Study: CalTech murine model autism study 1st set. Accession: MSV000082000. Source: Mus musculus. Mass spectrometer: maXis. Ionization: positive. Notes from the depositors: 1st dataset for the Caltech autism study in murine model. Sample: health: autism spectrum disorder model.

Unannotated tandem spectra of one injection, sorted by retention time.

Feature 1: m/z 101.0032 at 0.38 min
strong (>30%): 101.0037
medium (5-30%): 85.0307

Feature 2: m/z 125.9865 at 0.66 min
strong (>30%): 84.9607
medium (5-30%): 116.0075 102.9695 85.0295
weak (<5%): 120.9871

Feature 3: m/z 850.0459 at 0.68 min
strong (>30%): 850.0448 809.0031 807.9960
medium (5-30%): 819.2383 808.3766 693.9761 675.9902 675.9185 671.0333 642.0031 451.9537 354.0932 265.9981 227.9276

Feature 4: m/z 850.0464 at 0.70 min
strong (>30%): 850.0419 807.9914
medium (5-30%): 808.9948 807.9288 675.9814 615.9543 563.9705 536.0334 530.8832 511.3772 277.9283 266.9359 246.9237 245.9424

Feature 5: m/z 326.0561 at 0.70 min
strong (>30%): 326.0542
medium (5-30%): 317.0625 317.0339 312.0093 300.0319 298.9319 257.0874 233.0393 219.0463 205.0231 143.0808 136.9729 116.8746 97.0302

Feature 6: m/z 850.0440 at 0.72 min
strong (>30%): 807.9971
medium (5-30%): 850.0516 809.0026 807.8740 570.7562 563.9730 459.9970 451.9512 450.9827 435.8323 427.9358 309.0183 295.0168
weak (<5%): 190.9529

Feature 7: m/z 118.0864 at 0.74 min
strong (>30%): 118.0850
medium (5-30%): 104.0176 101.0026

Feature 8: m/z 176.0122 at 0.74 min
strong (>30%): 160.0752 146.0062
medium (5-30%): 158.0036 157.0384 155.9964 153.0103 137.0025 132.9574 131.0044 125.0100 116.9776 116.0035 96.9955 84.9601

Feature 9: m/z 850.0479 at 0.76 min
strong (>30%): 808.0046
medium (5-30%): 810.0013 809.0073 675.9709 659.4725 635.9709 583.9717 566.9164 319.9305 272.9108 159.0269
weak (<5%): 689.3029 643.8577 235.9704

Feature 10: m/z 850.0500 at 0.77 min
strong (>30%): 850.0531 808.0013
medium (5-30%): 809.0066 807.9379 745.6801 713.9256 695.9778 693.9959 675.9833 543.9446 536.6188 412.9400 337.9378 225.0151

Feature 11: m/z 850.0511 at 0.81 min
strong (>30%): 850.0488 807.9958
medium (5-30%): 809.0001 717.6960 708.8685 708.0611 696.0013 675.9686 581.9708 543.9446 523.9663 469.9819 350.0316
weak (<5%): 672.9891

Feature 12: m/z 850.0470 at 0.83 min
strong (>30%): 850.0530 808.0025
medium (5-30%): 809.0069 751.0032 675.9671 611.4752 472.8034 459.2260 451.9496 424.9697 412.9603 291.0833 258.9415 118.9666

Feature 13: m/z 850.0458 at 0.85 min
strong (>30%): 850.0565 808.0038
medium (5-30%): 809.0178 733.3506 584.9786 563.9777 523.9692 451.9510 436.9363 421.8817 391.9132 317.7275 306.0586 291.0695

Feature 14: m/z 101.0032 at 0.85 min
strong (>30%): 101.0037
medium (5-30%): 99.4894

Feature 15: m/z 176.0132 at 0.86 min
strong (>30%): 160.0758
medium (5-30%): 161.0809 157.9676 156.9893 148.9749 146.9996 146.9642 146.0042 139.1115 132.0039 129.9882 116.0034 106.9902 98.9762

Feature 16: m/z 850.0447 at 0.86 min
strong (>30%): 850.0433 808.0002
medium (5-30%): 809.0085 807.9266 748.5364 676.9848 675.9918 599.1159 563.9604 543.9669 511.9221 471.9573 431.9537 261.0478

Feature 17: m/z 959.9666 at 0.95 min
strong (>30%): 959.9653 957.9805
medium (5-30%): 957.6272 787.3327 753.7869 733.9711 719.6872 704.8508 650.7307 440.9520 380.8159 339.0873 333.9183 159.0294

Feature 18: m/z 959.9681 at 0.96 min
strong (>30%): 959.9599
medium (5-30%): 957.9892 750.0782 565.9760 478.5332 453.9080 339.9578
weak (<5%): 824.9828 730.6209 715.9380 712.7768 549.8559 240.1022 223.0256

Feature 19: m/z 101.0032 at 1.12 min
strong (>30%): 101.0035
medium (5-30%): 88.0242
weak (<5%): 85.0267

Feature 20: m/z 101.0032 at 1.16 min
strong (>30%): 101.0024
medium (5-30%): 98.8599 95.0100 88.0210

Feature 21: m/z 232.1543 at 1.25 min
strong (>30%): 232.1553 173.0836
medium (5-30%): 230.1152 210.0165 204.0262 189.1210 186.9185 158.0106 156.9440 135.0004 125.0986 117.0739 98.0122 85.0182

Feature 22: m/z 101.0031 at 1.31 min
strong (>30%): 101.0022
medium (5-30%): 97.0283

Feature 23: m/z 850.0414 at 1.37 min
strong (>30%): 850.0495 808.0009
medium (5-30%): 809.0325 808.9868 789.9810 693.9826 675.9811 652.8459 462.0122 397.8602 394.9266 317.9808 227.0008 175.9851

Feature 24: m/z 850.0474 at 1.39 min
strong (>30%): 850.0447 808.0001
medium (5-30%): 809.0117 692.8674 675.9830 656.0031 592.6486 592.0141 591.6686 573.8526 471.9560 360.1645 245.9468
weak (<5%): 532.4452

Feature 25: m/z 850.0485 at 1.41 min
strong (>30%): 850.0530 808.0016
medium (5-30%): 808.9839 807.7615 807.1292 695.9755 681.9289 677.2028 676.9763 676.0132 525.8634 486.4518 245.9389 187.9966

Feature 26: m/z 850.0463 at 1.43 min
strong (>30%): 850.0458 808.0017
medium (5-30%): 810.0121 808.9893 460.9836 175.9867 126.0168
weak (<5%): 676.8392 637.4246 481.9583 410.0054 328.9668 217.9632 125.0348

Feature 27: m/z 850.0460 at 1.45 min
strong (>30%): 850.0487 808.0059
medium (5-30%): 808.9991 807.8851 753.3614 711.8738 639.7574 585.4659 512.0297 395.9097 312.9648 258.9594 243.9389 235.9791

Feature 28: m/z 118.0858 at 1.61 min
strong (>30%): 118.0855
medium (5-30%): 98.9761

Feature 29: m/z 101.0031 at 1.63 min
strong (>30%): 101.0025
medium (5-30%): 97.0270 95.0077 88.0225
weak (<5%): 79.0201

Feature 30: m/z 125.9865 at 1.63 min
strong (>30%): 84.9594
medium (5-30%): 120.9786 116.0049 102.9691 102.9482

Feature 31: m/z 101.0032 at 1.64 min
strong (>30%): 101.0026 88.0210
medium (5-30%): 97.0260 95.0109 77.0001
weak (<5%): 89.0107 79.0175

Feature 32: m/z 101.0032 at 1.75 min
strong (>30%): 101.0018
medium (5-30%): 98.0143 97.0297 90.9434 88.0257 85.9926 79.0169

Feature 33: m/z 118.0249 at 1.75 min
strong (>30%): 116.1079 116.0070 115.0050 85.9433

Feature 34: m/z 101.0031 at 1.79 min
strong (>30%): 101.0033 97.0270
medium (5-30%): 95.0078 88.0223 79.0151 76.9991

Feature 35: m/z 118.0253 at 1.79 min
strong (>30%): 116.0065 110.0977

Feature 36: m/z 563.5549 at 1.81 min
strong (>30%): 528.4974 508.0020 136.0614
medium (5-30%): 563.5587 561.2788 526.5048 519.9913 519.0207 428.0305 332.0558 312.0746 288.1243 213.1229 114.0397

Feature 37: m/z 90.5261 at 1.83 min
strong (>30%): 88.0236 87.0029
medium (5-30%): 90.5261 88.5267 79.0190

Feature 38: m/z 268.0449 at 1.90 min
strong (>30%): 268.0456 171.1054 156.0788
medium (5-30%): 253.0280 251.1209 226.9800 221.0164 206.9504 206.0598 204.0916 203.0927 170.0980 137.0457 136.0715

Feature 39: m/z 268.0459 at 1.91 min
strong (>30%): 268.0447 253.0217 171.1059
medium (5-30%): 245.0467 203.1017 191.0541 189.0628 185.0490 175.0604 156.0791 136.0614 120.0818 97.1033 97.0291

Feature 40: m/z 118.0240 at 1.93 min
strong (>30%): 118.0258 115.0252 98.9781 87.0047 76.9983
medium (5-30%): 103.9941

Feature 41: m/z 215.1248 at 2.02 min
strong (>30%): 215.1257
medium (5-30%): 211.0075 210.9684 194.0439 188.1263 153.0924 142.0790 137.0599 128.0229 116.0704 99.0071
weak (<5%): 136.0522

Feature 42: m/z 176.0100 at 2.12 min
strong (>30%): 146.0079
medium (5-30%): 152.9933 140.9564 137.0012 134.9792 134.9567 133.9252 132.9697 128.1068 125.0097 117.0035 116.1562 116.0053 111.0811

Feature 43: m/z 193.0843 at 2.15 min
strong (>30%): 193.0845
medium (5-30%): 184.0145 170.9740 168.9549 167.0050 160.0448 159.0059 154.0084 152.9774 147.0683 146.0807 135.0433 106.9948 105.0695

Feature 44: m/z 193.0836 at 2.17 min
strong (>30%): 193.0862
medium (5-30%): 181.0664 171.9806 170.9621 169.0463 168.9601 164.0348 146.0578 135.0436

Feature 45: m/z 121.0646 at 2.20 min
strong (>30%): 121.0637 118.0237 109.0184 95.0086 79.0240
medium (5-30%): 116.0109 105.0627 98.0133 96.9861 88.0186 79.8687 79.0007 78.9811

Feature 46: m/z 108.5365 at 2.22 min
strong (>30%): 104.0355 96.0102 95.0071 90.9032 86.0051
medium (5-30%): 96.0648 95.9464 95.0306

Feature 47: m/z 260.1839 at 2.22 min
strong (>30%): 260.1868
medium (5-30%): 248.8752 242.9927 231.7809 231.1279 207.1436 202.9794 196.9562 182.9237 174.9741 161.0959 121.9630 101.0072 84.0763

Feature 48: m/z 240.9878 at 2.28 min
strong (>30%): 198.9929 180.9841
medium (5-30%): 240.9870 186.1164 163.1064 162.9678 161.0972 160.0397 145.0975 143.1178 119.0170 114.0524 108.0531 96.0405

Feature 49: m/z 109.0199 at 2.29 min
strong (>30%): 105.0142 99.0130 98.0178 97.0243 96.0110 95.0107 94.0124 87.0042
medium (5-30%): 107.0181 106.9936

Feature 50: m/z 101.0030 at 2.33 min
strong (>30%): 101.0034 88.0256
medium (5-30%): 98.0070 97.9860 97.0307 88.9151 87.9514 87.0873 86.0023 79.0183 77.9946

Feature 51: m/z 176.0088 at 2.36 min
strong (>30%): 146.0064 125.0122
medium (5-30%): 176.0128 156.0099 147.0104 135.0401 116.0078 106.9976 97.0843 91.0599

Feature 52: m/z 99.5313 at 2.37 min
strong (>30%): 96.0105 95.0071 88.0078 87.0034 86.0039
medium (5-30%): 90.9459 86.9849

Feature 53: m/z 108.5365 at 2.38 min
strong (>30%): 107.0207 99.0102 98.0185 96.9530 96.0085 95.0124 87.0037 86.0058 76.9977
medium (5-30%): 106.9985

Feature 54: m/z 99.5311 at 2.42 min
strong (>30%): 96.0077 87.0025
medium (5-30%): 95.0103 88.0274 87.9968 80.9730

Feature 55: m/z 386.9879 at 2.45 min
strong (>30%): 326.9882 308.9716 266.9810 172.9983 154.9867
medium (5-30%): 385.2893 341.1291 329.0651 307.0873 233.0035 230.9587 214.9924 137.9752 136.9727

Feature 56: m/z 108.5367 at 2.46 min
strong (>30%): 107.0182 96.0100 95.0329 95.0078 87.9313
medium (5-30%): 88.0201

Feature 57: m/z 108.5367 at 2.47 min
strong (>30%): 96.0134 95.0322 95.0092 88.0066 87.0035
medium (5-30%): 95.1059

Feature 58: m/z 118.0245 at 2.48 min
strong (>30%): 112.9550 79.0112

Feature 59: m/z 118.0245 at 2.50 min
strong (>30%): 116.0037 107.0157 95.0326

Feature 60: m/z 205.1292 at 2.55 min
strong (>30%): 205.1293
medium (5-30%): 201.0970 198.9930 198.1143 189.1015 187.1568 181.9821 180.9834 178.1197 162.9724 152.9863 125.0699 81.0499
weak (<5%): 163.1168
